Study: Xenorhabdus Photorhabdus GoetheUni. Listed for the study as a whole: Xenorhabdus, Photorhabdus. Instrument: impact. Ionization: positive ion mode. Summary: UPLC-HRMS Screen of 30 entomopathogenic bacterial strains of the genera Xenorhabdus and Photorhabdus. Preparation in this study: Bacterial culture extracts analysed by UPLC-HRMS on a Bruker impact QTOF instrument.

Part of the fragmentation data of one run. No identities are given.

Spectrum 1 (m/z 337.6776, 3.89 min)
strong (>30%): 143.117 244.129
medium (5-30%): 130.049 136.074 144.120 147.075 171.112 227.103 233.128 245.132 261.123
weak (<5%): 129.102 268.165

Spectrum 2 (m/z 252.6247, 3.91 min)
strong (>30%): 110.070 120.080
medium (5-30%): 103.051 121.083 129.100 130.084 138.063 143.116 147.111 156.075 166.062 234.122 235.120
weak (<5%): 115.085 178.132 183.150

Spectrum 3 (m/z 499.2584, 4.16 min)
strong (>30%): 217.118 314.171
medium (5-30%): 110.069 211.144 244.129 296.160 315.174 328.679 329.181 342.677 346.151 391.203 391.706 446.214 474.210 490.254 490.757 499.261

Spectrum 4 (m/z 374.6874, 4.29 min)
strong (>30%): 167.081 185.092 233.095 244.165
medium (5-30%): 102.053 104.051 129.101 130.085 147.112 168.085 215.085 217.133 226.155 245.128 245.149 245.168
weak (<5%): 243.079

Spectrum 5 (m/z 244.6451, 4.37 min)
strong (>30%): 120.079 154.072
medium (5-30%): 98.058 121.083 148.074 153.065 155.075 172.112 217.133 218.137
weak (<5%): 103.052 131.047

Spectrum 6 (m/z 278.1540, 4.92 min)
strong (>30%): 120.080 141.102 149.098 155.118 200.139 228.134
medium (5-30%): 110.022 113.104 116.067 132.074 132.100 166.087 181.101 183.113 194.117 229.156 263.139 266.148

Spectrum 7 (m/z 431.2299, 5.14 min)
strong (>30%): 116.069 263.139
medium (5-30%): 110.070 120.080 155.080 159.091 166.086 171.113 183.149 215.138 217.134 229.154 230.112 244.129 244.163 245.127 264.142 431.231

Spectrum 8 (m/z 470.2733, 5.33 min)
strong (>30%): 229.154 470.274
medium (5-30%): 217.133 230.158 245.128 342.202 404.727
weak (<5%): 405.229

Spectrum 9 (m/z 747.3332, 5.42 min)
strong (>30%): 244.165 747.338
medium (5-30%): 129.101 147.112 215.139 226.154 229.155 232.064 245.168 340.162 357.111 453.245 653.362
weak (<5%): 217.133 226.118 358.113 428.214 638.351

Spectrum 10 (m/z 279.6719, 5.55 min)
strong (>30%): 110.072 115.052 116.069 120.079 166.064 174.078 201.043 220.084 233.112 251.148 268.816
medium (5-30%): 136.096 140.075 143.048 145.074 188.060 203.083 250.098

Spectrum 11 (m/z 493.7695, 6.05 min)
strong (>30%): 116.069
medium (5-30%): 117.073 136.074 155.080 171.150 183.149 217.133 229.154 235.144 245.129 263.139 337.224 360.193 365.217 379.697 383.229 399.202 480.283

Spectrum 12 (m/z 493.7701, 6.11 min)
strong (>30%): 116.069
medium (5-30%): 117.074 136.075 183.149 217.132 229.154 235.143 245.128 263.138 337.223 365.217 379.697 399.201 422.242 480.283
weak (<5%): 155.080 215.138 252.133

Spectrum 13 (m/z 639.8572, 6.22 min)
strong (>30%): 116.069 183.150 211.143 229.155 230.112 244.129 245.114 319.213 326.209 342.238 344.180 357.112 360.191 637.314
medium (5-30%): 136.074 215.138 341.184 540.264

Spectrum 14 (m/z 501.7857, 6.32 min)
strong (>30%): 185.164 213.160 229.154 383.229
medium (5-30%): 116.069 136.074 155.081 217.132 230.157 245.129 286.176 337.224 376.221 384.231 399.201 400.208 408.191 501.787

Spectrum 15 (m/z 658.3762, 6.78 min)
strong (>30%): 116.068 229.155 233.128 245.114 259.179 261.124 326.208 376.187
medium (5-30%): 120.078 183.149 211.144 215.139 244.127 246.116 342.183 360.191 455.268 583.320

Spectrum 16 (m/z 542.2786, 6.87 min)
strong (>30%): 136.074 183.148 337.222 485.737 528.282 542.281
medium (5-30%): 116.069 215.139 229.153 230.113 284.159 365.218 420.219 437.210 437.713 468.746 475.214 528.782

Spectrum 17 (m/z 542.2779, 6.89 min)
strong (>30%): 136.074 183.148 284.160 337.223 365.215 437.214 468.748 485.741 486.239 528.284 528.778 542.283
medium (5-30%): 116.069 155.082 213.086 229.152 245.117 475.219

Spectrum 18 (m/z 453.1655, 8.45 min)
strong (>30%): 102.066 124.079 133.085 147.101 453.167
medium (5-30%): 109.072 131.088 146.093 158.051 169.102 171.106 180.088 184.890 205.101 210.185 238.050 360.205 435.252

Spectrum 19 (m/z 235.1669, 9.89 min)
strong (>30%): 179.107 235.171
medium (5-30%): 105.067 108.959 110.096 121.072 152.009 156.077 158.061 163.116 177.089 180.109
weak (<5%): 109.102 115.965 124.072 165.093 198.926 233.231

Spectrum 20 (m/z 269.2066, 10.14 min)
strong (>30%): 98.982 267.195 269.207
medium (5-30%): 95.048 105.068 106.062 109.059 113.058 121.098 122.058 130.062 136.059 144.079 148.074 153.059 193.095 211.145 226.151

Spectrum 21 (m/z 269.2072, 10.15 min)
strong (>30%): 95.084 98.983 105.065 269.208
medium (5-30%): 115.952 116.992 117.069 122.057 126.032 141.051 176.132 186.196 197.117 225.005 230.188 252.235 267.192 267.290

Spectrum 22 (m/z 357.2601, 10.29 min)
strong (>30%): 357.262
medium (5-30%): 95.083 99.077 105.033 107.939 109.098 119.084 124.976 125.094 141.029 143.088 157.085 219.008 220.121 263.234 299.166 355.281 355.305

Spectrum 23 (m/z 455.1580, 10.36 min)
strong (>30%): 119.084 455.160
medium (5-30%): 107.084 108.088 120.087 135.080 263.126 371.161

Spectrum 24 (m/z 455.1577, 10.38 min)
strong (>30%): 119.084 455.159
medium (5-30%): 107.085 120.087 135.079 157.086 263.129 301.105 371.160
weak (<5%): 107.966 313.274

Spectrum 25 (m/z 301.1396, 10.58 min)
strong (>30%): 97.100 298.344 301.141
medium (5-30%): 97.047 107.966 113.095 114.092 115.052 115.072 115.959 116.999 131.104 141.127 165.161 201.124 252.237 266.023 282.929

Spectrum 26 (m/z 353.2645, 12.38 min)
strong (>30%): 112.027 353.267
medium (5-30%): 95.082 97.100 109.100 115.963 124.123 129.987 132.977 137.094 150.978 191.072 199.001 231.144 280.225 295.195 304.249 331.281

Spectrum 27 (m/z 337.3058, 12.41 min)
strong (>30%): 96.088 97.099 294.852 337.308
medium (5-30%): 109.065 109.103 110.068 114.088 122.056 129.982 133.033 133.082 141.103 183.116 206.149 207.070 311.278 317.180

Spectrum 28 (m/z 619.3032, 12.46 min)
strong (>30%): 619.306
medium (5-30%): 119.084 120.088 553.251 601.291
weak (<5%): 107.963 133.065 133.084 214.094 226.948 282.275 304.257 305.265 337.308 552.984 554.258 602.296 603.302

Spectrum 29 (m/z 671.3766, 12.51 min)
strong (>30%): 141.112
medium (5-30%): 112.085 119.084 142.115 531.274
weak (<5%): 98.070 532.280

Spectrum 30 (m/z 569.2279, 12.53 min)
strong (>30%): 226.952 569.230
medium (5-30%): 107.965 129.055 133.084 158.961 177.111 477.163
weak (<5%): 121.097 149.129 227.954 294.935 321.257 362.921 371.226 380.225 410.287 447.157

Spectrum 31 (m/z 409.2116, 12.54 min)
strong (>30%): 133.084 195.123 358.247
medium (5-30%): 122.951 129.102 143.081 149.094 151.096 165.164 179.144 196.128 301.297 313.203 353.271 374.306 392.319 405.326 406.269

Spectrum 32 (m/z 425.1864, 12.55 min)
strong (>30%): 353.267
medium (5-30%): 109.100 122.104 125.094 133.084 136.925 139.012 161.964 194.040 221.130 236.085 240.081 301.213 352.167 354.269 355.275 380.174 416.221

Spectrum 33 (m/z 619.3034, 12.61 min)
strong (>30%): 619.306
medium (5-30%): 119.083 120.086
weak (<5%): 117.054 131.049 133.066 133.086 147.100 225.099 293.158 298.915 301.912 319.919 353.271 550.231 551.229 575.338 601.293

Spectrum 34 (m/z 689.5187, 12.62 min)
strong (>30%): 353.266 354.269 355.272
medium (5-30%): 239.237 313.273 356.275 359.245 359.746 360.243 524.382 524.883
weak (<5%): 360.746 525.384

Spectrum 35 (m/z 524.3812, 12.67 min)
strong (>30%): 107.965 133.085 177.109 197.976 306.898 314.276 327.201 353.263 359.244 360.241
medium (5-30%): 138.095 239.233 301.211 328.201 359.745 361.251 405.211 521.345

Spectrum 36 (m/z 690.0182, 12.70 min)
strong (>30%): 226.951
medium (5-30%): 150.066 158.962 184.110 287.198 295.116 321.110 353.270 354.270 355.277 357.201 362.929 408.244 541.321 623.178 653.574 675.390 676.396

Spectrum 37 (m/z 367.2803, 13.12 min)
strong (>30%): 151.094 184.890 255.873 267.000 367.283
medium (5-30%): 97.099 128.964 133.082 174.943 181.027 198.172 212.988 217.957 254.262 264.895 265.842 275.139 365.141

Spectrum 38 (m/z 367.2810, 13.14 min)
strong (>30%): 367.281
medium (5-30%): 109.099 110.068 118.087 120.989 133.021 141.115 141.163 141.873 151.095 158.966 211.031 220.130 235.027 255.081 261.162 281.045 365.137

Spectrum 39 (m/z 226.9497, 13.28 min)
strong (>30%): 96.935 97.943 114.946 126.966 129.970 137.964 155.974 159.945 181.099 224.222
medium (5-30%): 99.006 109.968 113.939 116.971 128.928 141.932 142.952 173.113

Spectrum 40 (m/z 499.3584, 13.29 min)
strong (>30%): 499.360
medium (5-30%): 158.965 226.951 283.260
weak (<5%): 129.985 130.065 133.086 157.082 175.948 184.892 239.150 243.120 283.176 284.265 285.270 320.865 385.215 497.343

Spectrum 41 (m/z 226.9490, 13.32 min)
strong (>30%): 96.936 137.963 138.963
medium (5-30%): 95.948 97.942 113.940 114.089 114.946 116.103 116.971 118.962 130.064 141.935 155.976 156.974 160.942 169.942 183.964

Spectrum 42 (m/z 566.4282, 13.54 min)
strong (>30%): 226.951 362.925
medium (5-30%): 133.084 157.123 158.965 227.954 294.940 430.916
weak (<5%): 99.078 498.902

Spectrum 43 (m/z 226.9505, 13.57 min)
strong (>30%): 96.937 97.943 126.966 137.963 155.973
medium (5-30%): 113.941 114.944 116.972 117.981 119.086 125.071 125.950 128.971 141.934 142.931 153.960 157.140 166.058

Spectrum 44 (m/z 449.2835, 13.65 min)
strong (>30%): 381.297
medium (5-30%): 95.085 102.066 103.075 131.070 177.114 293.279 342.313 382.298 403.270
weak (<5%): 97.102 175.942 222.030 233.190 383.305

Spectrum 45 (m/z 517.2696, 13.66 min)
strong (>30%): 158.962 381.292
medium (5-30%): 133.096 144.079 151.092 162.904 211.972 213.968 226.953 274.247 280.279 328.207 382.300 383.299 403.186 513.366 515.309 515.405

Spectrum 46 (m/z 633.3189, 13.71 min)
strong (>30%): 119.084 633.321
medium (5-30%): 111.041 120.088 121.090 158.964 226.951 612.340
weak (<5%): 129.986 187.075 362.928 580.321 581.311 601.292

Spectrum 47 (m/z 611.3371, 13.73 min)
strong (>30%): 119.084 183.174 609.342
medium (5-30%): 123.118 133.084 135.080 158.964 177.112 184.175 200.950 226.950 265.161 282.280 311.294 329.235 381.299 463.303 607.419

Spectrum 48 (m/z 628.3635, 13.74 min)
strong (>30%): 119.084 226.951
medium (5-30%): 120.086 123.089 129.986 133.063 133.085 158.964 159.083 197.135 216.924 218.921 381.293 611.313 611.344 625.310 625.392 626.315

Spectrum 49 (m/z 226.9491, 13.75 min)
strong (>30%): 96.937 97.945 114.090 114.947 128.962 137.962 141.935
medium (5-30%): 103.052 103.955 109.967 115.944 124.940 126.966 127.976 130.062 142.934 169.939 193.159

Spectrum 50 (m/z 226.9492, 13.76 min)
strong (>30%): 96.934 98.944 114.945 126.967 142.950
medium (5-30%): 97.937 101.940 109.968 114.087 115.958 117.055 121.978 124.945 125.949 137.963 139.962 140.977 141.936

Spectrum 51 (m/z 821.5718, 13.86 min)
strong (>30%): 112.085 119.084 141.112
medium (5-30%): 98.069 120.087 142.115 681.471 682.473 722.499 723.501

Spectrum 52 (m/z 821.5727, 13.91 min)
strong (>30%): 112.085 119.084 141.112
medium (5-30%): 98.069 142.115 681.472 682.475 722.499 723.500
weak (<5%): 120.088 679.456

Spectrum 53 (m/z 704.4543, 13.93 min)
strong (>30%): 119.084 704.457
medium (5-30%): 120.087 226.951
weak (<5%): 121.091 129.053 158.964 362.926 683.478

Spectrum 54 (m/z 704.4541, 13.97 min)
strong (>30%): 119.084 704.457
medium (5-30%): 120.088 226.951
weak (<5%): 121.092 129.053 135.079 158.964 362.927 682.475 683.477

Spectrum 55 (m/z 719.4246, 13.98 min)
strong (>30%): 719.428
weak (<5%): 158.964 226.952 242.927 243.941 362.928 497.284 715.477

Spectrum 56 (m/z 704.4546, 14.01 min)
strong (>30%): 119.084 704.457
medium (5-30%): 120.087 226.951
weak (<5%): 111.042 121.091 129.054 135.079 158.964 362.927 683.478

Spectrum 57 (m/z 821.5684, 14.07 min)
strong (>30%): 112.085 119.084 141.112
medium (5-30%): 98.069 142.115 681.472 682.475 722.498 723.503
weak (<5%): 120.088 679.456

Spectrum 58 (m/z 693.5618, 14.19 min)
strong (>30%): 119.084 693.563
medium (5-30%): 129.054 226.952 311.294 413.269 681.477
weak (<5%): 184.889 216.921

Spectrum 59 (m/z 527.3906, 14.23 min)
strong (>30%): 141.112 527.391
medium (5-30%): 112.086 184.889
weak (<5%): 158.964 226.953 252.875 312.295

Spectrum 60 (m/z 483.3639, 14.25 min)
strong (>30%): 483.366
medium (5-30%): 129.986 133.085 283.178 312.296
weak (<5%): 109.100 111.115 149.059 158.963 163.116 177.114 223.063 226.951 268.991 311.292 413.268 441.307 481.346

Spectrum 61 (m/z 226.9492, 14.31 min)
strong (>30%): 95.082 96.936 97.944 114.947 126.965 137.961 155.972
medium (5-30%): 127.977 133.935 137.092 140.010 140.952 144.078 159.944 162.956 169.940 195.082 224.247

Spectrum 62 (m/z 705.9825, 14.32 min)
strong (>30%): 226.951 362.926 430.913
medium (5-30%): 133.084 158.964 161.079 177.112 294.939 498.904 566.888 703.453 703.509 704.460 705.982
weak (<5%): 166.090 265.962

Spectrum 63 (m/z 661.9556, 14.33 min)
strong (>30%): 133.084 177.112 659.482 659.984 661.960
medium (5-30%): 117.090 144.076 166.090 188.103 210.117 221.138 226.951 232.129 254.143 650.970 651.973 653.447 653.948

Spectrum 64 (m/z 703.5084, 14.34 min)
strong (>30%): 226.951 362.926 430.914
medium (5-30%): 119.084 133.085 158.964 265.962 294.940 498.900 566.891

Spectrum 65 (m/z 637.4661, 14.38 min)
strong (>30%): 226.952 362.925
medium (5-30%): 131.069 133.084 158.964 166.089 177.112 210.116 430.913 498.900 628.954 629.451 637.469
weak (<5%): 144.075 188.103 221.140 631.427 631.939

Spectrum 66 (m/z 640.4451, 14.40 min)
strong (>30%): 119.084 211.205 357.264 491.336
medium (5-30%): 111.042 129.053 133.085 135.079 158.963 226.951 358.267 430.913 473.327 492.339 625.409 637.469 637.968 638.610

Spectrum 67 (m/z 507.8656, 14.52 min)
strong (>30%): 133.084 144.076 151.097 166.089 177.112 188.104 221.138 254.145 373.212 373.715 469.378 496.878 497.378 499.356 499.858 507.867
medium (5-30%): 370.738 497.881

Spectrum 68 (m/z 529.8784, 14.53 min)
strong (>30%): 133.086 158.963 177.114 191.029 205.108 226.950 327.201
medium (5-30%): 102.065 111.115 117.088 129.985 141.113 171.139 194.981 266.966 281.247 459.281 527.397

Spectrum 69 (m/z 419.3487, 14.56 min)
strong (>30%): 149.023 419.350
medium (5-30%): 107.966 112.085 129.985 158.964 216.921 226.954 238.927 285.245 296.330 359.328 415.304 417.369
weak (<5%): 133.063 162.057 239.146 265.957

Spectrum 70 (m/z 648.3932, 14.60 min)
strong (>30%): 119.084 120.088 648.395
medium (5-30%): 226.952 627.417
weak (<5%): 121.091 129.052 130.057 133.084 135.079 158.965 242.924 419.182 607.390

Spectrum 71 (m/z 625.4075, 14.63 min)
strong (>30%): 119.084 495.265 551.326 607.390
medium (5-30%): 129.986 158.966 216.922 226.951 297.243 311.293 383.139 439.202 440.208 496.269 552.329 553.338 608.393 609.394

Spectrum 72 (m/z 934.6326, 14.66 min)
strong (>30%): 226.952 259.168
medium (5-30%): 141.111 158.964 219.169 242.922 243.940 260.169 265.961 362.928 401.933 415.175 430.912 472.242 498.902 527.296 581.237 592.820

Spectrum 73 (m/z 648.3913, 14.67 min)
strong (>30%): 158.964 226.951
medium (5-30%): 107.967 119.084 129.987 133.084 164.920 227.954 232.905 242.925 243.942 265.961 283.178 306.898 362.923 447.905 645.492 646.494

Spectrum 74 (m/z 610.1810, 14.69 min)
strong (>30%): 221.084 281.050 355.069 356.070
medium (5-30%): 147.064 149.043 222.084 226.950 239.095 265.962 266.999 285.008 299.060 326.964 357.068 400.985 415.036 610.186
